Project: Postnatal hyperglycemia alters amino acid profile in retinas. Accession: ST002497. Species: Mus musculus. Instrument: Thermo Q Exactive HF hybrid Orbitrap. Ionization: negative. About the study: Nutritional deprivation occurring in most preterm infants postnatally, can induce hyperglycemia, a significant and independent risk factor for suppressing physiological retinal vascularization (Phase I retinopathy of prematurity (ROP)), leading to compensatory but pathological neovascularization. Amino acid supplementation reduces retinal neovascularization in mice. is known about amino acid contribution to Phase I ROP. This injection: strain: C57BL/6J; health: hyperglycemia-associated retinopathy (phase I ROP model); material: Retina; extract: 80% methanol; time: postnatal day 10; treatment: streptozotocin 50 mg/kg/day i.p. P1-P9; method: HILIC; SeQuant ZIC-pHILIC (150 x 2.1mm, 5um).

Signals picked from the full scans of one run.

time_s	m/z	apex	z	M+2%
1519	382.844	6.8e4	-	-
1519	96.988	6.7e4	-	-
1519	183.964	5.8e4	-	-
1519	117.954	4.9e4	-	-
1519	520.756	4.1e4	-	-
1519	262.909	3.8e4	-	-
1519	458.756	3.2e4	-	-
1519	422.798	3.1e4	-	-
1519	300.865	3.0e4	-	-
1519	222.859	2.7e4	-	-
1519	606.685	2.0e4	-	-
1519	256.860	2.0e4	-	-
1519	280.850	1.9e4	-	-
1519	98.947	1.8e4	-	-
1520	116.935	8.3e4	-	-
1520	236.926	6.7e4	-	-
1520	72.980	2.1e4	-	-
1520	540.726	1.6e4	-	-
1522	116.936	1.5e5	-	-
1522	160.985	1.3e5	-	-
1522	236.927	7.5e4	-	-
1522	236.796	6.0e4	-	-
1522	198.855	5.3e4	-	-
1522	202.901	4.0e4	-	-
1522	91.039	3.4e4	-	-
1522	190.891	2.6e4	-	-
1522	201.906	2.3e4	-	-
1522	798.644	2.1e4	-	-
1522	487.750	1.9e4	-	-
1522	182.909	1.8e4	-	-
1522	556.707	1.7e4	-	-
1522	384.842	1.6e4	-	-
1523	476.727	7.4e4	-	-
1523	198.955	6.4e4	-	-
1523	674.643	4.8e4	1	73
1523	600.729	4.4e4	-	-
1523	96.001	4.4e4	-	-
1523	378.769	3.7e4	-	-
1523	537.730	3.1e4	-	-
1523	232.905	2.6e4	-	-
1523	144.953	2.4e4	-	-
1523	555.708	2.3e4	-	-
1523	575.686	2.2e4	-	-
1523	156.919	1.9e4	-	-
1523	190.881	1.8e4	-	-
1523	568.652	1.8e4	-	-
1523	628.524	1.7e4	-	-
1523	439.775	1.7e4	-	-
1523	194.936	1.6e4	-	-
1523	98.947	1.6e4	-	-
1524	210.881	1.5e5	-	-
1524	512.685	1.2e5	-	-
1524	500.772	7.7e4	-	-
1524	322.841	4.6e4	-	-
1524	402.814	2.8e4	-	-
1524	134.969	2.7e4	-	-
1524	154.949	2.6e4	-	-
1524	240.863	2.4e4	-	-
1524	712.599	2.3e4	-	-
1524	416.764	2.2e4	-	-
1524	650.598	2.0e4	-	-
1524	524.708	2.0e4	-	-
1524	456.750	1.8e4	-	-
1526	240.857	1.5e5	-	-
1526	538.728	9.9e4	-	-
1526	636.687	9.5e4	1	57
1526	115.974	6.8e4	-	-
1526	414.766	4.6e4	-	-
1526	360.797	4.5e4	-	-
1526	296.823	4.3e4	-	-
1526	698.687	3.7e4	-	-
1526	496.712	3.3e4	-	-
1526	100.963	3.2e4	-	-
1526	576.685	3.0e4	-	-
1526	194.948	2.9e4	-	-
1526	516.682	1.7e4	-	-
1526	605.687	1.6e4	-	-
1527	358.799	1.4e5	-	-
1527	106.040	1.2e5	-	-
1527	179.929	1.2e5	-	-
1527	242.894	1.1e5	-	-
1527	598.731	9.5e4	-	-
1527	432.737	7.8e4	-	-
1527	514.683	7.1e4	-	-
1527	159.964	6.6e4	-	-
1527	340.813	6.5e4	-	-
1527	299.865	6.2e4	-	-
1527	256.869	5.7e4	-	-
1527	574.686	4.8e4	-	-
1527	440.769	4.5e4	-	-
1527	612.642	4.3e4	-	-
1527	614.640	3.4e4	-	-
1527	140.971	2.9e4	-	-
1527	212.879	2.8e4	-	-
1527	525.706	2.3e4	-	-
1527	517.752	2.1e4	-	-
1527	655.664	2.1e4	-	-
1527	156.938	1.8e4	-	-
1527	94.997	1.7e4	-	-
1527	134.924	1.7e4	-	-
1527	150.946	1.7e4	-	-
1528	254.862	1.1e5	-	-
1528	74.967	1.0e5	-	-
1528	172.925	8.2e4	-	-
1528	218.913	7.7e4	-	-
1528	92.024	4.7e4	-	-
1528	736.643	3.9e4	1	50
1528	134.915	3.6e4	-	-
1528	222.862	2.9e4	-	-
1528	460.818	2.8e4	-	-
1528	91.039	2.6e4	-	-
1528	142.976	2.6e4	-	-
1528	221.890	2.5e4	-	-
1528	714.597	2.3e4	-	-
1528	620.713	2.1e4	-	-
1528	119.960	1.8e4	-	-
1528	700.685	1.8e4	-	-
1528	392.775	1.7e4	-	-
1528	217.918	1.6e4	-	-
1528	652.596	1.6e4	-	-
1528	354.828	1.6e4	-	-
1529	117.962	1.4e5	-	-
1529	160.911	1.3e5	-	-
1529	139.944	9.2e4	-	-
1529	236.794	7.9e4	-	-
1529	198.853	6.3e4	-	-
1529	138.990	5.5e4	-	-
1529	72.957	2.3e4	-	-
1529	123.979	2.3e4	-	-
1529	272.837	1.8e4	-	-
1529	163.061	1.8e4	-	-
1531	120.999	2.9e4	-	-
1531	196.925	2.0e4	-	-
1532	118.963	1.3e5	-	-
1532	486.752	2.6e4	-	-
1533	160.985	1.1e5	-	-
1533	140.004	7.9e4	-	-
1533	91.039	2.5e4	-	-
1533	161.944	2.3e4	-	-
1536	174.914	2.1e4	-	-
1538	93.018	5.2e4	-	-
1539	91.039	2.6e4	-	-
1541	116.982	8.2e4	-	-
1541	160.986	5.2e4	-	-
1541	140.005	3.2e4	-	-
1541	96.002	1.9e4	-	-
1541	236.928	1.8e4	-	-
1542	93.018	5.4e4	-	-
1543	91.005	2.5e4	-	-
1545	94.962	2.3e4	-	-
1549	96.959	9.3e4	-	-
1554	93.018	5.5e4	-	-
1556	480.738	2.1e4	-	-
1560	398.792	2.5e4	-	-
1560	404.826	2.5e4	-	-
1560	376.801	1.8e4	-	-
1561	342.825	5.3e4	-	-
1561	464.764	2.2e4	-	-
1565	260.879	8.7e4	-	-
1565	304.869	3.2e4	-	-
1565	382.818	2.7e4	-	-
1565	94.996	2.4e4	-	-
1565	448.790	2.1e4	-	-
1567	320.835	2.1e4	-	-
1568	178.933	5.2e4	-	-
1569	93.018	5.4e4	-	-
1569	326.851	5.0e4	-	-
1569	366.844	2.8e4	-	-
1569	432.816	2.2e4	-	-
1571	238.888	5.9e4	-	-
1571	360.827	2.2e4	-	-
1572	288.895	2.1e4	-	-
1574	91.038	2.2e4	-	-
1574	426.799	1.7e4	-	-
1575	244.905	1.0e5	-	-
1576	93.018	5.3e4	-	-
1576	278.881	3.3e4	-	-
1576	94.996	2.2e4	-	-
1578	310.877	5.3e4	-	-
1578	410.825	2.3e4	-	-
1578	304.861	1.7e4	-	-
1580	344.853	3.7e4	-	-
1582	350.870	2.9e4	-	-
1582	416.842	2.4e4	-	-
1583	94.963	2.8e4	-	-
1583	94.996	2.1e4	-	-
1583	91.005	1.9e4	-	-
1585	106.040	1.1e5	-	-
1585	91.039	2.4e4	-	-
1585	107.035	1.8e4	-	-
1591	94.996	2.4e4	-	-
1591	91.039	2.3e4	-	-
1593	91.036	2.1e4	-	-
1593	194.951	1.9e4	-	-
1596	114.935	3.9e4	-	-
1598	96.976	6.8e4	-	-
1601	93.018	5.2e4	-	-
1603	94.962	2.0e4	-	-
1604	91.005	2.0e4	-	-
1612	91.039	2.6e4	-	-
